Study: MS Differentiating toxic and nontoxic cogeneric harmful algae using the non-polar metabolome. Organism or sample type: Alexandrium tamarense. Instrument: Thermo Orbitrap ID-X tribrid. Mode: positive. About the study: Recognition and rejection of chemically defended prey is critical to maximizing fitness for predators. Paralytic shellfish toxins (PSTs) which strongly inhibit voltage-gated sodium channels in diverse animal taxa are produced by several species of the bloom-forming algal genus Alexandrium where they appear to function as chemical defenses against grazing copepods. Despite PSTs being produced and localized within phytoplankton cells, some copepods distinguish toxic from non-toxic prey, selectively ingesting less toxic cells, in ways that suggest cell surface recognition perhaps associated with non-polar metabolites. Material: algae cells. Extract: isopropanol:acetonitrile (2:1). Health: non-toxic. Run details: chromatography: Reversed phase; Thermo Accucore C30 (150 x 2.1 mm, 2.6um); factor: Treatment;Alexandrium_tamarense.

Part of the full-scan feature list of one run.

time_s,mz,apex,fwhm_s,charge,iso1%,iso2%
331,615.438,1.6e6,4,1,46,10
331,478.389,1.5e6,12,1,33,6
331,638.514,1.3e6,5,1,42,11
332,437.345,4.4e5,9,1,15,-
332,851.568,9.5e5,5,1,60,16
333,750.559,4.4e5,18,-,-,-
333,478.498,4.3e5,5,1,35,-
333,436.342,1.5e6,11,-,-,-
335,413.266,8.9e5,9,-,-,-
335,733.609,4.0e5,6,-,-,-
336,416.373,5.2e5,11,-,-,-
336,569.617,5.2e5,2,-,-,-
337,563.465,1.3e6,4,1,41,-
337,1103.940,9.0e5,3,1,82,39
337,558.509,5.5e5,4,1,38,-
337,570.620,4.2e5,2,-,-,-
338,1129.955,7.1e5,4,1,62,-
338,1043.966,4.8e5,3,1,54,-
338,1471.155,4.4e5,3,1,84,50
339,483.516,1.2e6,3,-,-,-
339,998.667,9.7e5,5,1,65,22
339,527.570,5.0e5,4,-,-,-
340,1816.387,6.4e5,4,1,94,66
340,173.449,4.2e5,8,-,-,-
340,1497.171,6.9e5,3,1,121,58
341,584.525,2.1e6,5,1,43,9
341,1094.729,1.6e6,5,1,79,35
341,1155.971,1.0e6,4,1,95,40
341,173.448,6.0e5,4,-,-,-
341,948.671,4.0e5,7,1,85,-
341,589.480,2.3e6,4,1,38,9
341,1069.982,6.5e5,4,1,59,-
341,1042.791,5.1e5,6,1,70,-
341,549.488,4.9e5,4,1,43,-
341,1048.000,4.3e5,3,1,66,-
342,710.572,1.9e6,5,1,56,14
342,962.011,1.6e6,6,1,70,27
342,503.491,1.1e6,7,1,31,-
342,871.787,6.5e5,6,1,52,-
342,832.607,6.0e5,4,1,65,-
342,920.697,5.5e5,6,1,72,-
342,925.569,3.8e5,3,1,76,44
342,507.525,2.2e6,4,1,34,9
342,526.567,1.7e6,7,1,43,-
342,594.630,1.1e6,4,1,47,-
342,608.645,8.8e5,4,1,45,-
342,525.547,5.7e5,7,1,29,-
342,554.598,5.6e5,6,1,44,-
342,1049.116,4.1e5,5,1,99,-
343,928.723,6.4e5,6,1,70,-
343,968.698,5.2e5,6,-,-,-
343,665.533,4.8e5,5,-,-,-
343,660.577,4.3e5,7,-,-,-
343,988.724,2.2e6,4,1,60,28
343,660.556,1.3e6,4,1,46,11
343,921.538,3.9e5,3,1,62,-
343,715.527,3.9e5,3,-,-,-
344,1058.802,2.0e6,4,1,72,31
344,755.591,1.8e6,3,1,42,14
344,1072.817,1.5e6,4,1,69,33
344,778.667,1.3e6,5,1,42,14
344,1016.755,1.2e6,5,1,59,24
344,1848.241,8.1e5,4,1,57,32
344,993.679,4.6e5,5,1,85,-
344,1847.238,4.3e5,4,-,-,-
344,977.600,4.1e5,6,1,83,-
344,1507.155,4.1e5,4,1,115,63
344,733.609,2.9e6,5,1,56,12
344,849.517,2.5e6,4,1,61,18
344,1420.050,1.5e6,4,1,99,59
344,820.714,9.7e5,4,1,56,18
344,834.730,6.5e5,4,1,44,12
344,936.622,6.3e5,4,1,70,20
344,950.687,4.5e5,8,1,84,-
344,963.531,4.5e5,6,1,25,-
345,771.533,4.6e5,8,1,61,30
345,795.612,4.0e5,8,-,-,-
346,766.577,2.9e6,7,1,61,17
346,1878.089,2.4e6,4,1,128,-
346,910.523,6.5e5,4,1,33,-
346,970.713,5.5e5,6,1,56,21
346,1900.070,4.8e5,3,1,123,104
347,1029.654,6.3e5,7,1,54,-
347,794.609,6.1e5,8,-,-,-
347,1846.064,3.8e5,4,1,118,110
348,1038.739,3.7e6,4,1,65,26
348,924.525,4.5e5,4,1,71,-
348,1029.518,4.1e5,6,1,76,27
348,1108.818,3.6e6,4,1,79,35
348,1122.833,2.4e6,4,1,85,38
348,1066.770,2.3e6,4,1,71,28
349,566.551,3.1e6,5,1,47,7
349,548.540,1.1e6,4,1,37,-
349,1043.695,8.3e5,4,1,75,32
349,588.533,7.2e5,5,1,44,-
349,653.656,4.3e5,4,1,49,-
349,806.591,4.2e5,4,1,41,-
351,758.222,2.8e6,5,1,59,36
351,763.759,1.3e6,6,1,53,15
352,984.606,1.2e6,4,1,67,21
353,610.541,2.6e6,4,1,40,8
353,615.496,1.2e6,4,1,36,6
353,594.630,5.5e5,5,1,48,-
353,608.645,4.4e5,5,1,39,-
353,974.539,9.1e5,5,1,65,-
354,507.525,7.1e5,6,1,35,-
354,648.713,4.3e5,6,1,47,14
359,958.771,2.5e6,5,1,64,23
359,972.786,1.6e6,4,1,63,19
359,916.724,1.5e6,4,1,66,19
359,888.693,1.3e6,4,1,58,16
359,893.648,7.4e5,5,1,49,18
362,891.527,5.8e5,4,1,79,22
363,973.566,8.7e5,5,1,75,24
363,951.584,8.6e5,4,1,86,22
363,1084.839,5.2e5,4,1,72,26
363,1038.689,4.2e5,5,1,87,28
364,413.266,8.5e5,22,-,-,-
364,437.345,4.6e5,44,-,-,-
365,1022.802,2.5e6,6,1,71,26
365,966.739,2.3e6,6,1,66,25
365,938.708,2.2e6,6,1,62,17
365,943.663,1.2e6,5,1,55,23
365,982.771,4.7e5,6,1,71,20
366,1166.754,4.8e5,6,1,81,33
368,892.666,4.0e5,12,-,-,-
368,590.548,2.3e6,4,1,43,7
368,669.687,7.9e5,4,1,32,11
368,613.624,5.1e5,5,1,47,-
368,1034.802,3.8e5,6,1,79,-
369,655.671,9.9e5,5,1,45,9
370,766.577,5.3e5,6,1,70,17
371,587.549,3.9e5,4,1,28,-
371,952.703,3.7e5,4,1,71,-
371,652.672,3.0e6,6,1,44,9
372,966.572,3.5e6,4,-,-,-
372,666.687,3.2e6,6,1,48,11
372,970.581,2.2e6,4,1,46,9
372,989.561,1.5e6,5,1,75,25
372,610.625,1.5e6,5,1,32,9
372,907.522,1.1e6,4,1,62,20
372,891.527,7.1e5,6,1,74,26
372,1934.150,4.1e5,4,1,157,-
372,854.687,4.1e5,4,1,51,-
373,882.551,4.4e5,4,1,81,36
377,1018.771,6.5e5,4,1,48,19
377,1060.818,9.8e5,4,1,70,32
377,1074.833,6.2e5,4,1,66,29
377,990.739,5.8e5,5,1,71,-
378,874.656,4.1e5,13,1,70,-
379,943.499,1.8e6,4,1,71,37
379,959.494,9.6e5,4,1,70,36
379,925.488,6.0e5,4,1,71,43
379,914.708,1.1e6,4,1,54,-
379,686.572,1.1e6,6,1,43,12
379,998.802,9.6e5,4,1,66,25
379,1086.833,5.3e5,4,1,78,35
379,919.664,4.9e5,4,1,50,-
379,1016.755,4.3e5,4,1,51,-
380,984.786,1.7e6,4,1,66,20
380,908.755,1.4e6,4,1,66,19
380,942.739,7.7e5,6,1,77,45
380,922.771,7.4e5,4,1,60,21
380,866.708,6.8e5,4,1,54,20
380,838.677,6.7e5,5,1,67,16
380,644.561,4.2e5,4,1,37,-
381,677.656,5.7e5,4,1,45,-
381,966.739,5.6e5,6,1,56,-
381,1142.754,5.3e5,6,1,61,24
382,1008.786,6.9e5,4,1,82,-
382,590.551,5.7e5,4,1,41,-
382,938.708,5.5e5,4,1,55,-
382,635.609,5.4e5,4,1,46,-
382,1136.849,4.3e5,4,1,72,27
382,1454.929,4.2e5,5,1,81,41
382,1022.802,4.0e5,4,1,83,-
383,480.514,1.1e6,5,1,38,5
383,1554.106,7.1e5,4,1,107,57
384,1166.787,1.4e6,4,1,72,32
384,948.708,1.0e6,4,1,78,23
384,962.724,7.1e5,4,1,70,-
384,905.640,4.3e5,4,1,42,-
384,883.585,2.3e6,4,1,54,21
384,866.630,8.6e5,3,1,55,19
384,989.561,7.2e5,4,1,78,26
385,1054.684,3.2e6,4,1,89,25
385,1068.700,2.2e6,4,1,90,27
385,1070.823,9.1e5,5,1,75,35
385,970.580,9.0e5,4,1,41,-
385,911.745,8.3e5,4,1,62,22
385,1022.744,7.2e5,12,1,71,-
385,922.750,4.4e5,6,1,64,-
385,966.572,1.5e6,4,-,-,-
385,1006.749,5.8e5,10,-,-,-
385,906.718,4.2e5,4,-,-,-
385,907.522,4.1e5,4,1,77,-
385,894.682,4.0e5,18,1,65,-
386,952.703,6.0e5,5,1,69,-
386,852.671,4.2e5,10,-,-,-
386,675.604,3.9e5,4,1,45,-
